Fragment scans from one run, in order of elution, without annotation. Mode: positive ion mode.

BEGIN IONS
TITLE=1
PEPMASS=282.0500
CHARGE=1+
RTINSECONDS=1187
115.0361 23
115.9963 6
149.1789 6
155.1593 7
180.1514 5
191.2318 5
193.1595 10
194.9995 6
198.2503 7
208.1764 6
211.1228 10
212.2694 8
225.1483 5
226.1975 11
246.2551 12
250.2724 18
264.2257 42
265.2599 100
END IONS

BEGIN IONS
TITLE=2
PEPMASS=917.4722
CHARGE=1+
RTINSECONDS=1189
284.2391 9
353.2382 17
376.1719 16
431.3125 100
487.4220 11
508.2945 8
531.3912 7
583.2367 14
674.9550 20
678.2101 8
711.4285 9
741.2416 17
752.4734 9
822.5989 8
826.5298 16
834.5999 7
842.1628 5
861.6991 17
870.5300 8
872.4756 20
885.5612 8
899.3381 100
900.2886 42
END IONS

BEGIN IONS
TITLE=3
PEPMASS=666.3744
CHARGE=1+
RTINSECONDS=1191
271.2073 6
279.1166 9
335.1794 11
433.1574 5
453.1259 7
509.1887 37
565.2522 16
621.3146 100
END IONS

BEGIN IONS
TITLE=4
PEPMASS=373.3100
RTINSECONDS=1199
228.0738 22
251.2446 23
269.1325 100
287.0082 48
287.7767 18
330.7818 19
337.2674 20
339.8822 22
355.2654 20
355.3157 28
357.0689 92
END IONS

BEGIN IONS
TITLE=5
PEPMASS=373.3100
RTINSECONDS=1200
172.1326 8
187.0723 5
188.0612 8
194.9727 4
269.1495 12
299.1849 6
313.1907 8
317.0757 20
327.1766 14
328.2021 10
335.3236 5
337.1763 4
341.2571 10
355.2932 42
356.9460 100
357.8700 5
END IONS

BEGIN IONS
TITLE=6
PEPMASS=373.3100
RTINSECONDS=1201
172.1733 13
173.2160 4
189.2010 5
217.1841 15
235.2879 4
245.1895 5
269.1243 22
274.3418 5
283.3007 5
289.1246 7
294.9818 4
310.3217 10
313.2545 8
314.1612 5
317.1722 33
327.2690 4
328.3208 6
329.1901 12
331.2757 7
337.1919 9
341.1885 14
345.3066 12
355.2471 88
356.1964 17
357.1031 100
358.0356 7
END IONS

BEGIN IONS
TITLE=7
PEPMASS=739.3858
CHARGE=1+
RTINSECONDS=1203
167.1250 15
311.2723 33
469.5048 18
487.3667 19
488.4345 51
533.3912 16
537.6088 17
545.5326 100
551.5288 16
605.0612 36
639.6653 18
641.4172 16
642.3423 24
652.1934 15
654.2717 30
657.6676 15
661.5515 16
668.3582 16
683.3966 49
684.2832 22
685.5663 15
695.4336 46
707.3607 25
720.9371 23
721.7886 62
722.8527 38
729.9608 28
731.1005 21
END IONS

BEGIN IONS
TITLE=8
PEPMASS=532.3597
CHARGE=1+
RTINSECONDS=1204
375.1748 96
431.2377 100
487.3007 42
532.3596 7
END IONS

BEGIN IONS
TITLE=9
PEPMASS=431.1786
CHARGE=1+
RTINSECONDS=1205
335.1685 13
375.1920 100
431.1847 15
END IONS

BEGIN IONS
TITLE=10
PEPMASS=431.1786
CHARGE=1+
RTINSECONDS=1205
271.1672 5
335.1415 12
375.1815 100
END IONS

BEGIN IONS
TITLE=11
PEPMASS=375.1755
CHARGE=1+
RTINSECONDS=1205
263.0491 43
319.1119 100
375.1751 67
END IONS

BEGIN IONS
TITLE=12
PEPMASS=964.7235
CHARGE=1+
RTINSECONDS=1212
233.1021 15
291.1812 14
349.2517 9
407.3026 14
465.4186 8
523.4623 6
581.4578 4
639.4442 7
697.5411 5
946.7439 11
947.6643 100
END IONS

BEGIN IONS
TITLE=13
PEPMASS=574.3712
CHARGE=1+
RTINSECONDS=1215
132.9650 4
142.0739 6
291.3187 10
292.2145 10
347.0880 4
375.3573 5
377.1552 12
403.0588 5
429.3548 4
431.2971 9
433.1774 29
447.2458 6
448.2980 8
487.2360 100
514.3137 5
516.3958 15
518.2200 5
529.3563 41
530.4233 8
556.5360 18
557.3965 20
END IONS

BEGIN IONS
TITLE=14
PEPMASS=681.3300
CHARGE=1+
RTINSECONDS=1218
195.0146 100
487.3861 4
539.3373 9
622.4233 4
646.3879 4
663.2303 9
664.5546 17
END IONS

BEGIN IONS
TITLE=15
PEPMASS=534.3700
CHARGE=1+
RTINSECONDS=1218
98.9665 5
160.0738 6
213.8985 6
279.1862 6
320.1154 10
321.1183 14
345.0547 6
345.0934 6
375.1775 17
376.1783 98
377.1811 100
385.0035 8
432.2392 24
433.2420 49
486.8117 7
489.3030 8
END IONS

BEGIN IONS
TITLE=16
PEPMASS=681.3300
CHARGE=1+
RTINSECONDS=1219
195.0237 100
539.3024 6
622.4519 7
663.5830 5
664.5126 16
END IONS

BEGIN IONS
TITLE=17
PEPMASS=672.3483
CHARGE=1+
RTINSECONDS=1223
385.1688 10
423.2252 11
449.2098 17
462.3078 11
473.3881 10
479.1455 10
487.2737 10
490.4420 10
522.4510 10
527.5233 10
552.5574 10
577.2863 74
599.3184 10
607.3078 10
609.5963 13
612.5291 32
614.2968 35
614.9076 11
616.2675 15
625.3210 13
626.4128 19
627.3393 52
628.4997 27
636.8910 37
637.7095 41
651.9263 11
654.3168 100
655.2836 64
END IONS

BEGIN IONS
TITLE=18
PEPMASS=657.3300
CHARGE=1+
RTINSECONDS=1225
175.0171 15
181.0273 50
182.0301 11
183.0321 6
206.9300 4
227.0470 8
228.0520 8
231.0781 5
247.8972 4
283.1104 13
284.1161 15
285.1200 5
313.1229 33
314.1262 48
315.1283 28
343.0698 4
359.9378 4
367.3134 4
369.1866 34
370.1889 41
371.1913 38
488.1385 15
489.1412 11
544.1989 51
545.2010 100
600.2610 19
601.2642 60
END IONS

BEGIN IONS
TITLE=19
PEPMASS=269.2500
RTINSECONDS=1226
81.0972 16
95.0738 22
97.1295 10
109.1412 18
113.0672 7
121.1623 7
127.1206 4
135.1235 10
137.1054 27
139.1193 4
141.1218 11
149.1858 16
151.1298 12
155.1128 4
163.0747 25
177.2040 10
193.1770 5
199.2151 6
209.2119 7
211.2327 6
213.1341 10
219.1934 6
227.1759 8
233.2045 100
237.2325 18
241.2168 7
251.2088 94
END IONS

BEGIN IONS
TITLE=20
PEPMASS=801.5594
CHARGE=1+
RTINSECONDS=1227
203.1625 9
219.1270 100
728.3573 17
783.8872 9
784.5325 37
END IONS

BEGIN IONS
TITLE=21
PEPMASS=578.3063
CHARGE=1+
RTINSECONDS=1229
250.1765 11
269.1640 11
323.2200 9
336.2099 16
369.2768 9
385.3912 11
388.2789 10
447.4246 7
448.8332 12
449.4371 11
451.2283 10
477.4520 8
488.2399 10
494.3206 16
515.3717 7
522.3043 9
523.1104 11
532.3815 12
533.4138 51
534.2787 11
541.3760 21
544.4741 10
546.4032 11
560.4059 77
561.3532 100
567.4299 17
569.6195 11
576.0684 8
END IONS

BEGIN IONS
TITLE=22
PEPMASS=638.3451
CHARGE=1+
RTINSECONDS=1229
337.0251 5
393.0891 9
394.0930 7
525.1841 9
526.1872 28
581.2473 14
582.2504 100
END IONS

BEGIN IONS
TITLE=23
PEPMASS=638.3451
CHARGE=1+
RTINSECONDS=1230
483.1383 4
581.2979 16
582.2831 100
583.2191 5
621.3714 16
END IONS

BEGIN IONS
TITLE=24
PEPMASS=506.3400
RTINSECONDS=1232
107.1329 5
118.0031 4
123.0247 9
145.8228 4
262.1264 5
375.1638 6
376.1773 38
377.1813 51
382.0547 4
413.2497 5
432.2407 21
433.2438 100
476.0657 4
489.3071 59
END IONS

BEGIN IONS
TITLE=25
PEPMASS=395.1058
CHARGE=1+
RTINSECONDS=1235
164.9765 23
297.0814 5
323.2574 6
339.0302 100
377.2498 27
END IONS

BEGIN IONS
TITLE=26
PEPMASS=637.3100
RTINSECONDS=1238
393.0893 6
525.1840 19
581.2477 100
637.3105 40
END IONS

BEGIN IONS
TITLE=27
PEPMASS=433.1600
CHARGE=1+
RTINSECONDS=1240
215.0838 12
223.0389 10
244.9510 11
279.0861 21
319.0182 4
320.9692 50
322.9043 15
335.2106 8
376.3451 9
377.1228 100
415.3366 10
416.3173 4
END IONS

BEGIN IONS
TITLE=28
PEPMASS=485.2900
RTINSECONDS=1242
133.0202 5
177.1097 5
291.1960 22
335.2301 8
359.1965 100
429.1863 10
467.3815 4
END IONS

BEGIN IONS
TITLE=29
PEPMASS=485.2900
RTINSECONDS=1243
133.0183 4
291.1682 22
335.2212 9
359.1990 99
429.2711 14
467.2546 4
485.2896 100
END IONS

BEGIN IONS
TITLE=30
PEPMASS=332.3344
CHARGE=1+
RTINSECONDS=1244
119.0525 88
212.2161 100
214.2336 31
314.2452 5
315.2631 8
END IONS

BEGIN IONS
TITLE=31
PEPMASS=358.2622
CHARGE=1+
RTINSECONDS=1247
116.0538 100
172.1171 10
191.1082 6
229.9742 31
285.1091 4
288.0075 7
343.1087 7
349.7345 4
358.2605 19
END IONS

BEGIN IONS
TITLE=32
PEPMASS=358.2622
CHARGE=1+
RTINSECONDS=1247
115.1272 5
191.1761 7
246.1991 8
266.2945 5
286.1915 6
309.1969 100
313.1950 20
340.3399 14
341.3315 19
END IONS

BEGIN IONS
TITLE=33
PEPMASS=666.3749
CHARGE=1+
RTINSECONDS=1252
271.2077 7
279.1168 9
335.1800 11
433.1577 5
453.1264 6
509.1894 40
565.2524 16
621.3152 100
END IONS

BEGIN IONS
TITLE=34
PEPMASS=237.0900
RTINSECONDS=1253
116.9691 67
134.9797 11
195.0378 100
END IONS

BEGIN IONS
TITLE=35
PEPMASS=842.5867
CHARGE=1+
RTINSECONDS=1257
355.2484 30
356.2671 75
504.3132 25
511.3576 47
517.5188 55
563.0367 21
587.4824 45
592.4086 71
593.4781 24
614.2430 96
615.1682 49
727.8638 22
744.4604 25
758.1182 23
764.9473 25
782.4186 46
784.9054 60
785.7013 35
787.2985 27
798.5110 21
804.0023 24
807.6772 28
808.5298 22
822.0560 24
824.3890 100
825.3250 79
829.5093 24
833.6467 21
END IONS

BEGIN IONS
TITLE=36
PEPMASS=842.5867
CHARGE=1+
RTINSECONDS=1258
355.3091 29
356.3526 34
517.4451 58
518.5216 21
534.8655 14
592.4210 14
613.5164 20
614.4537 40
615.3308 27
688.2330 14
741.5896 20
758.2740 26
761.6740 30
768.5312 20
782.8466 55
783.6608 18
784.5718 52
785.7231 15
786.4907 33
799.3765 18
801.8739 17
802.5615 13
807.1044 39
808.2550 13
824.3221 30
825.1793 100
832.9431 20
833.7814 21
END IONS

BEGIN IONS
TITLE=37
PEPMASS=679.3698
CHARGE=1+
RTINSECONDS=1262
291.2759 6
382.2600 6
385.3688 6
450.2361 9
451.1901 10
508.4686 6
544.9225 4
621.3896 7
623.3589 5
635.5405 4
647.3864 5
648.9015 10
661.2535 31
662.4553 100
END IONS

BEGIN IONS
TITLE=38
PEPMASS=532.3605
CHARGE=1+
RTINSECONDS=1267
375.1750 98
431.2380 100
487.3010 43
532.3552 8
END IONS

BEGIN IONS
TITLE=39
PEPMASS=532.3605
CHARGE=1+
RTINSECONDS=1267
431.2073 25
487.2496 100
END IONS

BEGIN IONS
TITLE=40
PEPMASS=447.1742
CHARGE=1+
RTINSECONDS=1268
159.0826 5
177.0500 6
215.1055 11
223.0703 14
241.1033 7
259.0333 20
271.2287 17
279.1093 26
335.1273 87
335.8718 5
391.1322 100
429.3022 4
431.1518 5
END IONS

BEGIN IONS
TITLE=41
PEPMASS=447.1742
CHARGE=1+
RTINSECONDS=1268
159.0294 5
215.0968 11
222.9721 12
241.1155 5
258.9680 19
271.1499 14
279.0403 26
335.0910 88
391.0973 100
END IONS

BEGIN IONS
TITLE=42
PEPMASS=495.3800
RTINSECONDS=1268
267.1654 43
285.1759 100
303.1868 16
END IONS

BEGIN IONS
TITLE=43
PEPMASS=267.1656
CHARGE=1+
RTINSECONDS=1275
109.1386 6
137.1706 7
139.1188 4
151.1597 10
155.1191 9
169.1931 8
185.1844 5
191.1981 5
193.2253 5
195.2195 7
197.1591 6
207.2152 4
209.1379 5
211.2013 18
221.2629 14
225.2184 13
231.2646 10
235.2607 10
239.2205 7
249.2213 100
250.2464 9
END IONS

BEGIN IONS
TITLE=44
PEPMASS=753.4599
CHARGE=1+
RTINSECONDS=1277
525.2357 100
697.4309 14
753.4591 84
END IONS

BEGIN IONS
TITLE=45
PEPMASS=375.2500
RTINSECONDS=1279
263.0493 14
319.1123 63
375.2541 100
END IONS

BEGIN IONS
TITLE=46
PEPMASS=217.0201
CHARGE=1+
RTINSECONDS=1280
95.0864 1
119.0863 1
121.1026 1
130.9091 1
133.1022 2
135.1177 1
147.1179 2
155.0715 2
161.0977 1
161.1339 1
173.0823 1
174.9722 1
175.1501 1
217.0196 100
END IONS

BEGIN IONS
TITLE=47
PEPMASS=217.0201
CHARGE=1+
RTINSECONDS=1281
105.1092 9
109.1115 19
119.1084 8
121.1049 17
133.1306 21
137.1313 8
143.1886 5
145.1268 8
147.1842 68
154.1480 13
155.1180 17
157.1598 34
161.1740 68
167.1998 6
175.1388 60
185.1735 16
198.1370 16
199.2133 100
END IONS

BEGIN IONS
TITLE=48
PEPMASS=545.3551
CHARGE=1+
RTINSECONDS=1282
184.1056 15
193.0479 26
219.2192 21
221.2221 22
238.9838 15
295.3323 11
297.2007 28
313.2477 12
316.1600 23
317.0594 45
318.2447 56
337.0818 15
353.2167 14
363.7217 15
377.2520 14
457.1022 19
471.2731 14
473.2420 13
487.5184 11
489.2579 32
490.0493 19
501.4095 12
509.3011 15
513.2009 55
523.2025 11
527.4978 100
528.5793 41
530.8799 14
END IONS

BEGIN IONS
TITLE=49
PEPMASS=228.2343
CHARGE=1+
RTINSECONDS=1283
116.1424 11
122.1417 9
124.0936 5
140.1686 4
156.1956 5
166.0410 11
184.1668 4
192.0942 11
193.1578 16
196.0856 6
200.0991 6
210.1908 100
211.2055 13
228.2316 10
END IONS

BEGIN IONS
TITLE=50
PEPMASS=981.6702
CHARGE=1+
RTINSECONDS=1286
341.2703 13
545.3549 13
629.3818 18
635.8019 12
669.4124 10
679.3037 18
701.6572 14
721.6376 14
730.8093 12
741.4406 19
753.6373 47
754.6418 100
772.4213 10
810.8070 12
846.1085 10
857.6899 12
859.5581 18
868.5027 19
883.5409 12
923.0234 23
923.8047 12
925.7061 19
937.6288 34
946.1677 9
952.3008 15
962.4722 14
963.5427 46
964.5139 34
END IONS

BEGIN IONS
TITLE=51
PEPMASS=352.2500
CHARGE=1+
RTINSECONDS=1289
192.1104 15
193.0690 92
194.1667 14
220.1231 6
221.1345 32
222.1117 100
238.1092 76
239.2069 5
278.2758 7
279.2439 6
292.2120 10
295.2292 4
306.2042 68
311.1709 4
317.3871 4
334.2685 50
335.2358 62
350.2817 17
END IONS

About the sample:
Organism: Mus musculus
Instrument: LTQ Orbitrap Velos
Preparation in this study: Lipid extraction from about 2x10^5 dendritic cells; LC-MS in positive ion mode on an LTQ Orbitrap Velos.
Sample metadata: time: 8 h; material: dendritic cells; treatment: West Nile virus wild type (WNV-NY); method: lipidomics, positive mode, LTQ Orbitrap Velos
Dataset: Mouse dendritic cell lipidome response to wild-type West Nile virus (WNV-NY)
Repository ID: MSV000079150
